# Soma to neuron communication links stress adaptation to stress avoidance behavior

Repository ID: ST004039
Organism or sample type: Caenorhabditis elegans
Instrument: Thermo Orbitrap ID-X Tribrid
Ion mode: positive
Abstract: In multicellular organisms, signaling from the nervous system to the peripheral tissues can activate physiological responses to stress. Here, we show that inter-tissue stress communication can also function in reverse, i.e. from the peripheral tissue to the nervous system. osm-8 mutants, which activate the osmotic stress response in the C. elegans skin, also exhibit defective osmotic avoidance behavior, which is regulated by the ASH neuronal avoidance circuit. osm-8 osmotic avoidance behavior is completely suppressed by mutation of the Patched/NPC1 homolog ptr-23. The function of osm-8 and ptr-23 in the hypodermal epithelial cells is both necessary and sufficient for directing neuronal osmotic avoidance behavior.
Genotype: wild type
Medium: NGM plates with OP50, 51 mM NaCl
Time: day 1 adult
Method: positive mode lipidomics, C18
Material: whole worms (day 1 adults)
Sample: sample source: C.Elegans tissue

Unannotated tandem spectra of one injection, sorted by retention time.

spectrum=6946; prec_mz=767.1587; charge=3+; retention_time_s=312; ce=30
767.160 <100>
216.123 <53>
202.107 <29>
184.073 <23>
485.284 <14>
476.318 <14>
533.334 <14>
285.181 <14>
695.782 <13>
284.186 <11>
166.158 <11>
1058.141 <9>
567.364 <9>
1001.141 <9>

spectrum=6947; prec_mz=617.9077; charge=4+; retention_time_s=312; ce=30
617.908 <100>
334.729 <37>
202.108 <26>
476.316 <22>
717.958 <18>
507.003 <18>
485.286 <16>
506.668 <16>
762.821 <15>
335.230 <15>
868.557 <14>
585.371 <13>
601.061 <13>
762.488 <12>

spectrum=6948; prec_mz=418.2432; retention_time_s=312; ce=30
88.112 <100>
59.060 <57>
97.064 <44>
346.810 <35>

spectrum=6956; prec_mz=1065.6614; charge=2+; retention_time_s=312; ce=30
1065.660 <100>
216.123 <71>
298.200 <29>
202.107 <22>
285.182 <20>
499.301 <17>
166.159 <17>
367.257 <14>
675.424 <13>
1833.150 <13>
485.284 <12>
958.598 <11>
958.096 <11>
782.484 <10>

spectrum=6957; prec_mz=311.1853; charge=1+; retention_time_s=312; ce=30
123.080 <100>
103.756 <70>
91.354 <64>
60.246 <63>
94.014 <63>
109.101 <61>
57.497 <60>
62.560 <60>

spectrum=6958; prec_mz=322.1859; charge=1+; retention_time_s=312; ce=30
188.047 <100>
111.080 <98>
207.547 <94>
96.354 <93>
67.355 <93>
88.191 <89>
55.395 <87>

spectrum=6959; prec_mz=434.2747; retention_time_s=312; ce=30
88.112 <100>
74.096 <79>
123.080 <51>
107.643 <47>
112.257 <46>
56.325 <42>

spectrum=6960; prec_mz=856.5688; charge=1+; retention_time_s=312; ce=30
184.073 <100>
184.052 <3>
185.077 <3>

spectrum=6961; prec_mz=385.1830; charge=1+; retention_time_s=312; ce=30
88.112 <100>
123.042 <76>
97.065 <74>
123.080 <55>
220.196 <48>

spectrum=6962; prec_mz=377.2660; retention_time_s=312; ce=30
377.268 <100>
59.060 <46>
265.142 <44>
107.105 <19>

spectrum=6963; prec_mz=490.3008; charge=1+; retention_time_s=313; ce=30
88.112 <100>
97.064 <66>
59.060 <45>
184.156 <44>
142.121 <42>

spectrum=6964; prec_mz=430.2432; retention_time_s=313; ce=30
88.112 <100>
143.935 <35>
254.306 <34>
212.251 <34>

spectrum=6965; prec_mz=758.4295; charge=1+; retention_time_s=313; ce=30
184.073 <100>
617.488 <5>
119.086 <4>
100.047 <3>

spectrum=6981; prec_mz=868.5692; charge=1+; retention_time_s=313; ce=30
184.073 <100>
868.573 <5>
685.482 <4>
185.077 <3>

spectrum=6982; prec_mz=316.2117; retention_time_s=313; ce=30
316.209 <100>
111.044 <75>
212.075 <69>
185.966 <66>
298.188 <61>

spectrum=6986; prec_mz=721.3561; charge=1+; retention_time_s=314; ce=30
721.354 <100>
184.073 <4>
166.984 <3>
106.076 <3>
192.163 <3>
390.774 <3>

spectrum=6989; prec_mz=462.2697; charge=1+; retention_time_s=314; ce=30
88.112 <100>
102.127 <41>
99.044 <33>
59.060 <29>
120.856 <27>
67.094 <27>
97.065 <27>

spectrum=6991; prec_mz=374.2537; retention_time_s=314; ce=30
88.112 <100>
169.086 <71>
288.940 <49>
363.657 <44>

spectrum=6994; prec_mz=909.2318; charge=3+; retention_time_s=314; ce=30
909.237 <100>
216.123 <93>
202.107 <65>
285.182 <58>
298.200 <31>
809.183 <30>
693.123 <28>
266.347 <28>
257.055 <27>

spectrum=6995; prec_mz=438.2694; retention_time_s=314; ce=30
89.060 <100>
76.055 <46>
409.147 <46>
77.087 <45>
149.024 <44>

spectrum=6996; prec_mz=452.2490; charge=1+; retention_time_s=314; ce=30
89.060 <100>
239.146 <99>
99.043 <67>
80.876 <63>
213.145 <56>
111.979 <54>

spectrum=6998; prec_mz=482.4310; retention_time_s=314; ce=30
381.384 <100>
482.430 <87>
283.176 <83>
133.086 <78>
89.060 <72>
338.345 <46>
70.065 <43>
55.995 <39>
126.927 <37>
427.369 <34>
99.902 <33>
95.865 <33>

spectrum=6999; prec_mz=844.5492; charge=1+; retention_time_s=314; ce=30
184.073 <100>
185.077 <5>

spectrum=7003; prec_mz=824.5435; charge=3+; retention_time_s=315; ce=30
184.073 <100>
824.543 <9>
184.169 <4>
202.108 <3>
1143.729 <3>

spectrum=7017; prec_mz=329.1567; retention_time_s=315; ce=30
329.156 <100>
59.826 <67>
96.323 <65>

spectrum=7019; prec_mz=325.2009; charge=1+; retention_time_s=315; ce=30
123.080 <100>
166.046 <77>
187.043 <70>
68.054 <64>

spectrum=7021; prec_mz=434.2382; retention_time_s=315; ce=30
88.112 <100>
149.024 <71>
123.080 <69>
74.096 <48>
419.843 <46>
408.447 <45>
138.959 <45>
99.080 <43>
54.001 <40>

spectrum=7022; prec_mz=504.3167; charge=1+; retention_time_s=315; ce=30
88.112 <100>
123.081 <41>
63.966 <35>
175.961 <35>
59.060 <33>
334.296 <31>
78.028 <27>

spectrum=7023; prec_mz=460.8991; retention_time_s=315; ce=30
119.086 <100>
59.060 <79>
123.117 <60>
202.107 <42>
251.136 <36>
88.112 <33>
63.899 <29>
181.809 <27>

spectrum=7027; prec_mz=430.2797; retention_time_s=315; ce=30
88.112 <100>
59.074 <43>
199.604 <39>
127.138 <35>
174.417 <34>
132.346 <34>
169.691 <33>
52.263 <32>

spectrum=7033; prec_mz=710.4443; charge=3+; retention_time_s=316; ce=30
184.073 <100>
216.123 <63>
710.453 <36>
202.107 <20>
391.746 <16>
572.377 <16>
284.682 <16>
533.333 <15>
485.288 <13>
639.071 <11>
768.463 <11>
285.183 <11>
699.407 <11>
917.075 <10>

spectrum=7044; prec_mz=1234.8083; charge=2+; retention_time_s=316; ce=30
1234.812 <100>
184.169 <36>
385.268 <14>
1084.216 <11>
285.182 <10>
467.350 <9>
942.634 <7>
2285.451 <7>
2286.379 <7>
2002.251 <7>
2001.297 <7>
1719.101 <7>
1042.683 <7>
202.108 <6>

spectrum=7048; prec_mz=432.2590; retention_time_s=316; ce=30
88.112 <100>
159.066 <64>
355.287 <32>
74.096 <16>

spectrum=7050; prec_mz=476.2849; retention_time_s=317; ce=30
88.112 <100>
59.060 <59>
208.955 <47>
314.992 <46>
99.044 <40>

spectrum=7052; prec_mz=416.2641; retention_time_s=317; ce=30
132.102 <100>
311.295 <58>
88.112 <49>
59.060 <23>

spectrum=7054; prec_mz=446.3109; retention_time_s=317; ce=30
88.112 <100>
102.128 <46>
82.938 <33>
99.044 <32>
89.861 <28>
60.018 <25>
159.152 <25>

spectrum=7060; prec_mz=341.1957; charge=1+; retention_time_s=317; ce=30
138.506 <100>
50.895 <99>
173.027 <91>
92.646 <90>
210.694 <89>
281.403 <89>
97.065 <89>
110.559 <88>
84.742 <84>

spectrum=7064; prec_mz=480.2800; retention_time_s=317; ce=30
88.112 <100>
77.960 <45>
59.060 <45>
287.806 <40>
206.222 <39>
221.141 <38>

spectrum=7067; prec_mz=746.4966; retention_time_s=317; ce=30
184.073 <100>
605.480 <57>
293.212 <41>
216.121 <17>
340.355 <12>
712.597 <12>
246.052 <11>
586.676 <11>
149.094 <10>

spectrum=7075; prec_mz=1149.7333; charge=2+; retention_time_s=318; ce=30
1149.738 <100>
184.170 <48>
216.123 <44>
285.182 <28>
202.107 <26>
298.201 <23>
166.158 <23>
499.303 <19>
385.270 <19>
485.286 <17>
1043.178 <14>
2116.307 <14>
958.606 <14>
999.639 <13>

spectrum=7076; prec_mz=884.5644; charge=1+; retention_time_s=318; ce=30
184.073 <100>

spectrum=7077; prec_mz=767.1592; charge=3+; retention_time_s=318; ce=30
767.158 <100>
184.073 <93>
216.123 <32>
202.107 <26>
285.181 <18>
695.784 <16>
533.334 <14>
666.766 <13>
485.285 <12>
184.170 <11>
1151.749 <11>
696.130 <10>
567.364 <10>
517.359 <10>

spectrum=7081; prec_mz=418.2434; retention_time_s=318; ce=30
88.112 <100>
74.096 <58>
380.343 <43>
59.041 <43>
109.101 <40>
364.032 <37>

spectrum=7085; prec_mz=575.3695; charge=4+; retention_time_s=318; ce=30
335.229 <100>
334.729 <94>
202.107 <85>
485.284 <77>
284.188 <72>
585.385 <66>
545.012 <63>
375.773 <55>

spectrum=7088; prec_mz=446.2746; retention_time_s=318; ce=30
88.112 <100>
62.160 <32>
100.164 <30>
53.995 <29>
292.520 <29>
89.775 <28>
325.163 <28>
72.481 <27>

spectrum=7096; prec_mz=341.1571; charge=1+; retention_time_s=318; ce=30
341.154 <100>
278.079 <50>
121.102 <48>
62.048 <40>

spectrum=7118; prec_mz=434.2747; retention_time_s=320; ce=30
88.112 <100>
99.044 <55>
74.096 <45>
59.060 <41>
113.059 <36>
234.031 <34>
384.918 <31>
258.261 <30>

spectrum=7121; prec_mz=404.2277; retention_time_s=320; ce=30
88.112 <100>
95.085 <39>
123.080 <35>
148.195 <33>

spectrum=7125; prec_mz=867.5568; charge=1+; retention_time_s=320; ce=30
184.073 <100>
685.478 <7>
184.052 <4>
185.077 <4>

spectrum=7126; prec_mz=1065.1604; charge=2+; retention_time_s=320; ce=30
216.123 <100>
1065.167 <89>
298.201 <30>
1832.105 <24>
166.159 <21>
499.301 <21>
285.182 <20>
533.334 <19>
202.108 <19>
581.376 <17>
982.590 <16>
782.482 <14>
367.261 <14>
1265.774 <14>

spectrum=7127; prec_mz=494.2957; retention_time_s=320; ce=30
59.060 <100>
116.713 <75>
74.824 <74>
88.112 <74>
120.254 <70>
97.191 <70>
69.961 <70>
116.310 <66>

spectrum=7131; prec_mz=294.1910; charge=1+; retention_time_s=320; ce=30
270.105 <100>
269.729 <76>
152.838 <72>
94.871 <65>

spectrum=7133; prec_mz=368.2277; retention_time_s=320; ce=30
161.873 <100>
83.190 <84>
58.422 <81>
100.188 <80>
98.699 <79>
82.570 <78>
224.485 <76>
76.716 <73>
164.952 <68>

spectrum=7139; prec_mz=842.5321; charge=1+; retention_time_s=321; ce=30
184.073 <100>
659.467 <10>
185.077 <4>

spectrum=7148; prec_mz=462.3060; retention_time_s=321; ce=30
88.112 <100>
102.128 <67>
59.061 <59>
97.064 <50>
115.076 <43>
221.938 <42>

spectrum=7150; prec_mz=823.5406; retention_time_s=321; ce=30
184.073 <100>
184.169 <14>
123.117 <10>
202.107 <9>
285.180 <8>
185.076 <7>
823.548 <7>
166.160 <6>
86.096 <5>
476.317 <5>
485.284 <5>
618.406 <4>
568.366 <3>
385.270 <3>

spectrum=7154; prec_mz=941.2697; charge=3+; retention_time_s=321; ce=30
941.273 <100>
216.123 <27>
202.108 <19>
285.183 <14>
485.283 <13>
298.202 <12>
341.246 <12>
284.186 <11>
1265.760 <10>
495.343 <10>
769.470 <9>
768.464 <9>
1391.895 <8>
869.886 <8>

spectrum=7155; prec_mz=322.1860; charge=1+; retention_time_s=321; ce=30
284.107 <100>
242.664 <95>
55.990 <92>
56.091 <91>
83.848 <87>

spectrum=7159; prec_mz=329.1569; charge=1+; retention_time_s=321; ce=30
329.159 <100>
60.121 <48>
212.429 <47>
182.894 <46>
164.752 <45>

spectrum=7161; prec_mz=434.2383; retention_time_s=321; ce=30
88.112 <100>
80.677 <36>
100.192 <35>
269.539 <34>
78.105 <33>
182.437 <32>
71.042 <30>

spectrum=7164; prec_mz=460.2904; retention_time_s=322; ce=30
88.112 <100>
119.086 <98>
59.060 <58>
202.107 <49>
95.130 <41>
253.030 <40>
277.803 <37>

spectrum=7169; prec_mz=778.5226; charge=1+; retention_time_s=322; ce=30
184.073 <100>
603.502 <7>
109.101 <5>
581.267 <5>
751.671 <4>
637.491 <4>
95.086 <4>

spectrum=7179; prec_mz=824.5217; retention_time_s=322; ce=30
184.073 <100>
184.169 <4>
202.107 <4>
123.117 <3>
185.076 <3>
285.183 <3>

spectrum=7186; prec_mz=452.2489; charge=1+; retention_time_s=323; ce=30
53.965 <100>
110.937 <82>
271.133 <80>
57.038 <76>

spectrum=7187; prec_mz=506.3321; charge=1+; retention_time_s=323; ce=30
88.112 <100>
89.486 <37>
174.354 <33>
186.574 <31>

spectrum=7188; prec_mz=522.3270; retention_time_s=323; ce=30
88.112 <100>
97.064 <66>
123.079 <55>
274.756 <55>
126.894 <47>

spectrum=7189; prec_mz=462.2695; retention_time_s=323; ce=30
88.112 <100>
102.127 <34>
63.987 <33>
97.064 <31>
72.011 <29>

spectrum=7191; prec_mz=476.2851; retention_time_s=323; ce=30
88.112 <100>
236.303 <65>
65.269 <63>
244.269 <63>
268.760 <61>
68.272 <60>

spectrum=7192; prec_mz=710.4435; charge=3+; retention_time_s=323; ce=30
216.123 <100>
710.446 <58>
184.073 <38>
639.405 <30>
202.107 <30>
533.335 <25>
639.068 <17>
485.288 <16>
285.182 <16>
533.835 <16>
768.466 <15>
982.584 <14>
433.286 <12>
391.746 <12>

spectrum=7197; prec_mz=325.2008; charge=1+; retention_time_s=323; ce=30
123.081 <100>
262.250 <95>
299.152 <84>

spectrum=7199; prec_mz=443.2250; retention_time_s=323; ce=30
125.786 <100>
72.038 <88>

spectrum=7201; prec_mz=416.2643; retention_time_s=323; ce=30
88.112 <100>
95.606 <30>
52.977 <29>
89.494 <29>
150.835 <27>

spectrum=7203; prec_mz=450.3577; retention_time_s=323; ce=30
60.081 <100>
88.112 <73>
59.060 <61>
99.044 <39>
149.023 <29>

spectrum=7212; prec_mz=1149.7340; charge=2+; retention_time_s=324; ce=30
1149.737 <100>
184.169 <68>
216.123 <66>
166.159 <30>
285.181 <28>
202.107 <25>
499.303 <17>
485.287 <16>
385.268 <15>
367.259 <15>
298.201 <14>
999.646 <13>
2002.255 <12>
284.185 <10>

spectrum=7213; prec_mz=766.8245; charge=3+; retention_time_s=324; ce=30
766.826 <100>
184.073 <84>
216.123 <59>
202.107 <32>
184.169 <30>
285.182 <18>
476.316 <18>
485.285 <16>
695.781 <16>
1001.142 <16>
533.329 <15>
617.907 <14>
325.722 <13>
426.272 <13>

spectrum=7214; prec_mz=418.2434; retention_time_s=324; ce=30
88.112 <100>
59.060 <82>
179.096 <53>
53.928 <52>

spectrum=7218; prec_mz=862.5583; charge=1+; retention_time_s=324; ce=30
184.073 <100>
185.078 <6>
679.485 <4>

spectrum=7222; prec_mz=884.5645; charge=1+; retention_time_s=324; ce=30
184.073 <100>
201.909 <3>
463.068 <3>
499.424 <3>

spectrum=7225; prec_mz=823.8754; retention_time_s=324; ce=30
184.073 <100>
184.169 <11>
202.107 <9>
123.117 <7>
185.076 <7>
285.182 <6>
823.877 <5>
166.159 <4>
485.287 <4>

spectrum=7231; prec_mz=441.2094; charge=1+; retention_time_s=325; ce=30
88.112 <100>
227.443 <97>
72.418 <83>
325.418 <78>
365.797 <76>
132.279 <72>
52.186 <71>

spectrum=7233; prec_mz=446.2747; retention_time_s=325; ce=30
88.112 <100>
195.645 <24>
50.575 <22>
56.097 <22>
188.222 <22>
107.428 <21>
59.667 <21>
126.744 <20>

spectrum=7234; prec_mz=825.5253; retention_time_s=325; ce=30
184.073 <100>
185.077 <9>

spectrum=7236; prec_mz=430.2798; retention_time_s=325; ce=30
88.111 <100>
311.293 <40>

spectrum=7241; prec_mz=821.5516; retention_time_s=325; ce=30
184.073 <100>
185.077 <10>
86.097 <4>

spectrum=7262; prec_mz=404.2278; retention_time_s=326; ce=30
88.112 <100>
97.065 <50>
247.953 <45>
57.063 <44>
235.091 <42>

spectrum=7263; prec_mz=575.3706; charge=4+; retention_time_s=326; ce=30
575.372 <100>
202.107 <50>
284.683 <47>
522.094 <44>
216.123 <38>
334.728 <36>
284.186 <32>
485.289 <31>
522.342 <27>
285.185 <25>
184.133 <23>
391.745 <23>
668.426 <22>
699.407 <22>

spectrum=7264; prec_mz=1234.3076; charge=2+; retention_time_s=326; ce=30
1234.311 <100>
184.169 <58>
285.183 <20>
385.270 <18>
668.448 <16>
2001.246 <15>
1083.720 <14>
2284.444 <14>
1084.210 <13>
942.125 <12>
202.106 <12>
568.359 <10>
467.346 <10>
1042.694 <10>

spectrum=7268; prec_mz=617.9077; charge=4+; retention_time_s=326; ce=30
617.908 <100>
202.108 <27>
507.003 <27>
375.768 <21>
593.382 <19>
334.728 <18>
588.893 <16>
601.063 <16>
184.073 <16>
2271.155 <16>
476.321 <15>
718.463 <15>
257.522 <14>
285.180 <13>

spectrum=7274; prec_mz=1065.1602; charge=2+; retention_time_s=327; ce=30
216.123 <100>
1065.168 <67>
298.201 <35>
202.107 <24>
285.181 <23>
166.159 <22>
499.302 <21>
1833.124 <18>
485.285 <16>
958.596 <14>
581.381 <14>
674.923 <13>
391.743 <12>
1832.127 <12>

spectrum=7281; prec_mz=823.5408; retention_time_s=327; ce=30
184.073 <100>
185.077 <10>
184.169 <6>
202.107 <4>
823.542 <4>
285.181 <3>
86.096 <3>
123.117 <3>

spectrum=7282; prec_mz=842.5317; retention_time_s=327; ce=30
184.073 <100>
659.464 <27>
185.077 <6>
783.463 <6>
